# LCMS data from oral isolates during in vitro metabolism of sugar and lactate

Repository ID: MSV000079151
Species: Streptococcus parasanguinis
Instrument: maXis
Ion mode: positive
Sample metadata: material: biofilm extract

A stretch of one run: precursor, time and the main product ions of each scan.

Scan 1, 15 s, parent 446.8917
strong (>30%): 242.9245
medium (5-30%): 164.9260 196.8701 222.8887 240.8326 248.8670 260.8468 286.8539 352.8989 378.8839

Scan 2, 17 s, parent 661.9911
strong (>30%): 284.8903 659.9813
medium (5-30%): 164.9305 180.9037 203.0531 266.8855 382.8676 412.7507 446.6762 482.8375

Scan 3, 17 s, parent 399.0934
strong (>30%): 180.9032 219.0251
medium (5-30%): 160.9221 182.9019 216.8799 218.8746 282.8480 300.8623 322.8473 324.8493

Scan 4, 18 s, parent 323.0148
strong (>30%): 142.9478
medium (5-30%): 116.0654 127.0461 145.0427 164.9304 164.9586 197.9662 203.0516 220.9360 284.9119

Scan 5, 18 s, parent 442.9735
strong (>30%): 261.0574
medium (5-30%): 124.9358 142.9438 144.9831 164.9281 229.0300 262.0588 262.9104 324.9816 344.8803

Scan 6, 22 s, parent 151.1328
strong (>30%): 135.1039
medium (5-30%): 103.0559 120.0789 128.0257 130.9686 134.0962 136.1090 136.9408 151.1302
weak (<5%): 129.1438

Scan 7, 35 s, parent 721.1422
strong (>30%): 100.1118 622.0259
medium (5-30%): 250.9715 291.2218 456.8513 540.0070 559.0122 623.0267 624.0410 644.0151

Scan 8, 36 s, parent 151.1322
strong (>30%): 134.0963 135.1040
medium (5-30%): 91.0555 108.0818 120.0798 128.9879 132.0047 136.1079 138.0938 151.1306

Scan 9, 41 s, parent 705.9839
strong (>30%): 622.0383 644.0068
medium (5-30%): 289.2923 337.0970 474.8393 513.9268 534.7426 540.0018 556.8495 645.0164

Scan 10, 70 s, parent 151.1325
strong (>30%): 134.0971 135.1039
medium (5-30%): 60.0535 110.0124 110.9760 120.0778 132.0025 136.1049 136.9311 145.9361

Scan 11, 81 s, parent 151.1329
strong (>30%): 134.0957 135.1045
medium (5-30%): 94.0626 105.0576 110.0145 110.9747 120.0793 132.0028 136.1085 148.0111

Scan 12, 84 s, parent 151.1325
strong (>30%): 134.0977 135.1032 151.1313
medium (5-30%): 92.0430 110.0085 120.0783 132.0040 136.1070 138.0868 149.1196
